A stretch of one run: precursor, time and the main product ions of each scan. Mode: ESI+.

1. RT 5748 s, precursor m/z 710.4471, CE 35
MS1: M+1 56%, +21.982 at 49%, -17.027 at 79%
227.2104 15
269.2357 22
361.1646 8
377.3511 16
445.3525 32
465.6960 17
483.4945 19
487.1294 10
492.5259 16
497.1311 11
521.6392 38
554.2353 9
570.6978 9
575.3116 15
576.5041 20
577.7932 9
608.4250 13
648.9440 20
650.6220 9
654.7104 10
664.5759 72
665.4545 23
668.0418 9
674.5387 29
678.3702 10
679.2476 10
692.3439 100
693.2552 15

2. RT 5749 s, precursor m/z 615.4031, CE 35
221.1154 14
222.9855 7
247.1065 7
261.2352 6
263.1492 6
286.1778 7
287.1390 6
297.2360 6
311.1656 7
327.2013 6
337.3621 9
357.2073 6
389.0860 7
405.4525 6
407.3817 6
411.3272 7
421.4035 6
423.4445 8
447.3431 7
459.4454 6
523.3103 26
541.3632 11
557.5562 7
569.4282 10
579.2669 15
596.7626 40
597.5184 100
598.3177 6

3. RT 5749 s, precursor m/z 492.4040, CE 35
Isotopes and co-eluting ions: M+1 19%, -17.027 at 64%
155.1998 3
165.1748 3
213.0204 3
269.2224 4
271.2365 3
294.9597 3
302.2794 3
312.3442 3
339.3527 4
341.2654 4
351.4240 3
378.3733 3
381.1739 5
390.3069 4
392.2926 3
404.3461 5
408.7372 3
433.4818 7
434.4614 9
444.0048 3
446.2049 3
448.3312 2
450.8584 3
456.2063 9
457.4733 31
461.1461 5
474.2693 41
475.2287 100

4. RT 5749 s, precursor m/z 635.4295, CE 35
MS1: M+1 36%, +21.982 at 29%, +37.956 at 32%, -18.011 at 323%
295.1506 14
299.3136 13
307.2459 11
322.9886 9
327.9688 19
377.3096 9
398.7676 12
405.4874 10
440.3809 20
463.4957 15
495.3810 61
521.6734 19
531.7396 16
544.4615 9
546.8703 9
547.5485 13
562.7130 9
564.7158 9
575.4122 11
576.4458 27
577.4834 29
578.5056 9
587.4506 11
591.3819 20
600.4671 15
617.5083 100
618.4464 75
619.4560 17

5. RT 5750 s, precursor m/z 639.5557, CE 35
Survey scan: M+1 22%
199.1514 6
204.9095 5
249.1496 6
311.3631 9
335.2262 5
369.3574 5
371.1481 13
373.3704 5
387.1481 10
388.6959 7
389.4626 42
405.8359 6
406.8142 34
493.1104 5
547.5242 7
553.3690 7
579.4199 14
580.2998 7
581.5072 22
595.5197 11
597.5706 6
603.5879 6
607.6273 10
611.1410 11
611.7890 10
620.5655 19
621.5200 100
622.4879 8

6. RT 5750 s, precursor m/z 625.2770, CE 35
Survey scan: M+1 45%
291.2051 4
297.0996 3
305.3129 3
337.2635 3
359.2219 5
371.1316 5
373.3565 16
383.2401 4
389.0551 3
401.1500 3
414.2574 3
419.2766 4
536.3200 3
547.2530 5
551.3876 4
553.4747 4
557.4590 4
564.3738 4
565.5549 9
575.2394 7
579.6500 12
589.5270 14
593.3370 8
594.4774 4
596.2893 3
606.5528 31
607.3696 100
608.4820 4

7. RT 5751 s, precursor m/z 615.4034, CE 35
195.1573 7
217.1161 6
221.1168 16
243.1572 5
285.1605 5
286.2607 4
298.8664 8
316.8852 6
335.1838 6
351.3253 7
365.4297 5
369.1777 8
371.3364 4
377.3787 10
389.2651 9
441.5341 9
449.3322 5
491.4959 5
505.5230 8
517.3103 5
523.4028 27
541.3753 8
555.5810 6
557.5377 4
568.5273 5
579.4932 20
596.5541 31
597.4870 100

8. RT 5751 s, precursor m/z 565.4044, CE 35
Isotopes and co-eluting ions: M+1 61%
183.1360 10
207.2335 10
221.1611 19
235.1202 11
237.2243 12
251.1499 20
259.2501 11
265.1912 10
271.1289 54
272.1139 71
275.1174 13
277.1377 11
303.3599 11
315.2298 14
357.3542 10
398.7335 12
419.5062 11
433.1401 18
434.2430 50
471.3696 12
473.4928 24
474.5585 20
506.4096 16
507.2997 11
509.3289 17
530.5671 10
547.4775 70
548.5241 100

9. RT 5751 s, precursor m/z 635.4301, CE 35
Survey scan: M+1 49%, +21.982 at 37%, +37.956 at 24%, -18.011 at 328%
275.1958 8
298.8246 9
365.2854 8
375.4421 12
387.1478 9
421.3585 9
429.3917 8
436.2261 13
488.6987 9
491.2550 15
495.4219 65
518.7895 9
520.4061 7
547.0726 10
561.4816 9
574.5244 11
575.4033 19
576.5908 18
577.5345 16
578.5694 9
590.4327 15
591.3126 29
599.4885 14
600.7069 15
609.4792 11
617.5607 85
618.4662 100
619.3868 10

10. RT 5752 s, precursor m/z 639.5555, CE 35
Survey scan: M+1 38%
275.2397 4
287.1422 5
319.3442 5
369.3302 14
371.3788 13
373.3148 4
387.2090 12
388.4163 8
389.3198 36
405.3613 4
407.1697 18
490.3159 4
521.2668 4
547.4679 8
553.4631 7
563.3885 6
579.4923 13
581.4294 19
593.1616 4
595.6285 4
596.2637 5
597.4571 9
603.5560 10
607.4178 5
611.6144 17
620.8757 21
621.5613 100
622.6000 8

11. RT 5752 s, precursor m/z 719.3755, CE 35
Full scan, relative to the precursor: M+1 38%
392.3271 19
437.4010 11
441.2957 44
468.3334 20
469.3134 18
482.4792 12
491.4781 17
492.4412 11
493.5620 12
507.2755 15
519.4250 68
542.4230 11
545.9648 16
566.4148 12
579.7756 11
584.4022 32
592.3209 12
619.4128 17
620.5002 14
625.7404 20
626.6263 12
646.8752 17
675.3760 34
686.5234 19
687.7922 41
700.5920 100
701.5837 73
702.6376 13

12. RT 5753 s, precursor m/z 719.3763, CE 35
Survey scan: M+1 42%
235.1896 11
333.2794 11
408.2328 10
441.2396 46
455.2446 10
469.3395 9
491.4358 34
492.4623 19
493.6041 15
501.5217 12
519.3853 100
533.3754 16
546.3168 18
547.5368 10
550.1550 9
563.9439 10
583.7058 25
584.6795 13
607.6138 9
626.5570 41
645.5709 11
646.9717 11
659.7681 11
672.5725 10
682.7109 21
700.5801 79
701.5304 62
702.6571 10

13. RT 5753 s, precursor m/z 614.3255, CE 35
207.1514 9
265.0352 16
314.8058 9
331.3701 11
407.9092 10
411.4445 13
425.6866 11
429.3053 13
461.4106 12
463.1285 10
479.5462 9
483.4594 16
509.3701 15
513.5654 11
515.2900 9
521.4396 19
539.6028 11
540.7317 11
542.1449 10
553.5876 26
555.3398 11
567.6064 21
568.5388 21
577.4681 17
585.5948 10
595.3758 99
596.3785 100
597.4283 44

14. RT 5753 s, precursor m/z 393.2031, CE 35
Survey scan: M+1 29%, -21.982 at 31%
149.1606 5
155.0311 10
159.1198 4
164.9620 4
190.0997 6
215.0956 5
235.2581 5
253.2920 8
277.1299 6
285.0962 5
291.2476 6
297.3121 4
305.3376 5
306.1256 6
308.2820 6
309.2035 9
319.3219 5
335.3289 15
347.2331 7
349.3079 5
350.8666 6
357.2414 12
363.0992 4
365.3639 9
374.3062 32
375.2823 100
376.4661 5
378.3120 68

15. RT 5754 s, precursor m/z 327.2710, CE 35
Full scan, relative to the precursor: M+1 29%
95.0859 2
97.0101 3
109.0999 3
110.9498 3
120.9937 5
122.9656 3
128.9376 5
131.0138 4
141.0524 3
142.9991 4
155.0767 4
156.9531 3
213.0877 7
214.1847 5
227.1499 5
228.0444 5
249.2591 5
250.2200 5
269.0918 5
271.1111 31
272.2783 22
281.1680 5
282.2306 5
291.1429 3
292.3138 5
309.3805 52
310.2721 100
312.2599 3

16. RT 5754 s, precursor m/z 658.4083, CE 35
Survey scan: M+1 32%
284.1586 2
307.2667 2
389.2734 1
390.9510 2
401.4171 4
419.4047 1
441.7119 2
459.4111 2
493.2911 5
507.4962 4
508.4698 3
517.3284 2
551.5152 21
552.4379 4
565.5471 25
566.5192 6
569.6298 1
581.6679 4
582.5536 3
597.5266 2
599.4897 100
600.4874 49
611.7690 2
614.6717 1
626.2976 2
639.6134 21
640.5473 16
641.3399 1

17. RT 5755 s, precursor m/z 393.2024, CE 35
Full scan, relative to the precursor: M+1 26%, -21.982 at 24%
121.0236 6
154.8317 6
164.8820 7
188.9023 7
209.1624 6
225.9908 6
229.1742 9
239.1414 6
241.2345 7
243.0546 7
251.0268 6
252.7657 6
293.2811 5
309.0375 9
333.0213 11
333.7637 15
335.1567 20
347.3131 9
348.2648 5
349.2114 13
350.0500 9
351.2596 5
360.3667 7
365.3545 20
374.2328 17
375.2372 100
376.3506 8
378.2420 64

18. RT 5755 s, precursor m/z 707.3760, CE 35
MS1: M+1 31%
335.7986 12
357.4137 15
377.3247 13
394.4506 14
428.3010 18
429.2686 17
468.3710 11
489.5627 13
492.5339 16
493.3502 21
497.9104 10
503.3187 11
519.3872 14
521.4299 16
522.6393 19
535.2514 25
547.5341 10
590.0311 18
592.9356 13
607.4321 15
633.8969 22
647.2737 12
648.3292 14
649.8505 13
671.4037 12
672.7335 22
688.5544 100
689.5327 75

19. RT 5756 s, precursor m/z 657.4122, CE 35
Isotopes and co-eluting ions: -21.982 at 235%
235.2704 2
380.0991 2
383.4547 2
401.4205 3
408.4280 2
441.2244 2
493.3547 4
494.5405 3
507.3929 11
508.4565 6
516.4036 3
517.4584 4
551.4371 25
552.5707 7
565.4619 15
566.4749 17
581.4675 9
582.5969 7
583.7158 2
598.4592 3
599.5693 100
600.6083 71
612.5139 2
614.5763 2
622.5039 3
626.3091 5
639.4764 17
640.5275 25

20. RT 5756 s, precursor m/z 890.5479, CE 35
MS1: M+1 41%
271.0630 74
380.3148 31
500.1606 21
505.4022 16
519.0433 18
520.3656 25
531.6207 20
552.7216 31
561.3176 33
563.0919 21
577.6689 32
609.0329 26
633.5020 17
675.4762 19
727.5444 39
743.3735 17
789.7228 20
801.7755 20
815.6440 37
830.0683 100
831.6402 28
843.8032 35
844.6912 37
845.6113 19
846.8027 28
855.0263 27
871.6591 54
872.7178 89

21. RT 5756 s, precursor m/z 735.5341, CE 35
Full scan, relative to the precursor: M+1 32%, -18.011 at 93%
235.2752 10
247.0569 9
273.2531 7
400.3212 9
421.3460 9
451.3821 9
507.3356 9
520.9819 11
529.5665 7
535.2449 10
546.3796 9
547.4882 17
563.6838 14
567.4734 8
587.7278 11
606.5216 10
607.4328 8
617.5637 13
635.4824 21
637.3218 9
655.7653 8
661.6395 12
675.5714 11
687.3112 7
689.6855 26
691.6852 15
717.4728 100
718.3804 13

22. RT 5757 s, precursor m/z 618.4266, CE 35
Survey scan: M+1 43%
207.1329 9
209.2303 14
211.2207 9
221.1902 27
225.1423 21
233.2111 21
237.2456 13
247.1194 12
255.1460 20
259.2855 10
270.1595 9
271.1702 15
285.2183 11
287.1646 12
299.3165 12
313.2081 9
360.2985 12
365.3051 10
383.2248 32
414.3293 24
432.4531 11
457.3121 9
490.3618 30
564.3817 16
567.4102 14
582.4580 100
600.4252 73
601.5380 19

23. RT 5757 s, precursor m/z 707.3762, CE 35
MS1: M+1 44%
227.0870 12
393.3539 16
407.3885 14
411.1770 13
413.9522 13
429.2835 52
452.6645 32
505.5552 16
515.2758 18
523.4285 17
533.6223 17
541.4373 19
559.5641 27
560.6565 14
572.0701 14
573.3242 21
593.0638 20
605.4250 21
609.5399 14
621.8257 15
645.3618 40
648.9803 16
661.4044 68
662.4297 23
670.4001 18
671.5298 22
688.6938 70
689.6344 100

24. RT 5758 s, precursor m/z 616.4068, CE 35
193.0410 7
195.2111 8
209.2064 6
221.1042 20
233.2157 7
286.2067 7
311.3187 8
317.3828 8
352.3802 6
371.4340 6
389.3898 6
391.2971 7
393.4057 6
401.3442 6
407.2486 8
441.3345 6
457.4586 8
523.4450 42
524.4439 11
541.4850 6
555.5197 6
557.5576 9
569.4502 8
570.5328 6
579.4993 19
587.4434 6
597.5153 100
598.5035 75

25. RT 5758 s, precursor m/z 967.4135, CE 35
452.8784 12
525.3035 12
607.4958 14
641.3635 18
657.6584 17
665.1830 19
666.5389 20
670.5524 43
684.4339 15
693.5857 15
697.2680 26
698.5815 23
707.1020 15
712.6379 15
754.4804 21
755.5921 13
827.2812 16
832.6610 12
841.5522 17
863.6631 12
881.6549 33
900.3797 12
904.3453 16
913.4562 16
935.3373 20
948.6526 100
949.7133 78
950.8855 19

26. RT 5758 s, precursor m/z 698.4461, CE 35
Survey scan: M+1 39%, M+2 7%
264.9778 16
327.2682 15
339.2621 14
387.1912 13
389.3700 62
442.1389 15
455.5248 13
465.3120 15
475.5441 24
477.1953 14
501.2997 31
511.6212 14
527.3455 28
555.6729 26
559.5532 20
571.3476 12
573.4264 67
587.6129 100
598.8979 21
639.6810 13
641.1183 14
645.4146 17
653.5529 53
655.8031 16
663.9059 28
670.7200 14
680.7703 57
681.5092 88

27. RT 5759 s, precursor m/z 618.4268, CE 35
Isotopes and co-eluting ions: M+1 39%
197.0913 17
209.2104 13
221.1145 27
225.1848 33
233.1796 19
237.1767 15
255.2323 31
270.1375 12
271.3209 14
273.2646 18
282.9211 16
285.2968 21
327.3641 13
337.0949 13
359.4035 14
360.4199 16
365.2757 14
383.2896 26
414.3738 23
432.4170 14
439.5033 12
476.4180 15
490.3791 45
567.4222 13
582.4309 100
583.4703 25
600.4480 100
601.5859 28

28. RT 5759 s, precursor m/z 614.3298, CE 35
325.1712 7
345.1198 9
409.1769 10
413.7147 6
441.5010 6
461.4355 9
471.4431 8
479.3640 10
485.8654 7
503.5955 12
510.4810 8
514.2578 8
521.4342 11
529.5267 6
538.9628 10
551.5164 7
553.4450 12
554.9704 9
557.7105 8
567.3623 7
568.1297 7
568.7584 6
569.4782 11
577.4429 14
581.4395 8
595.4515 100
596.4128 71
597.4625 8

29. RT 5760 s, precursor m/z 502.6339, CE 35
196.8648 4
219.1909 3
304.2361 4
305.0595 4
319.1675 5
343.2805 3
352.9250 4
355.2776 6
362.2212 3
370.3170 3
392.3985 6
396.3777 3
409.3934 3
410.3582 17
415.4911 4
428.3578 8
429.3939 4
443.2566 3
444.4708 7
452.9760 5
456.5400 6
457.3045 3
466.4950 7
467.3104 3
474.3553 6
484.3297 44
485.2545 100
486.2495 3

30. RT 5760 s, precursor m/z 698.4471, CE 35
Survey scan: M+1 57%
325.1522 14
373.1371 12
380.3594 27
389.2486 28
407.2227 13
465.6826 16
477.4521 21
501.5681 67
515.5302 32
517.5370 40
519.3069 23
526.5795 15
536.7407 13
543.4388 28
555.5115 23
569.5673 12
573.4495 76
587.5201 82
589.5484 15
599.4708 17
601.6718 18
639.5595 21
645.5092 30
652.8712 21
653.5223 23
663.4481 37
680.5895 44
681.5217 100

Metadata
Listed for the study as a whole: Petroselinum crispum, blank sample
Mass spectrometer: LTQ-FT (Thermo Fisher Scientific)
Run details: organism: Petroselinum crispum; treatment: cultivation shelf grown; cultivar: Paramount; tissue: shoot
Project: LC-MS analysis of parsley
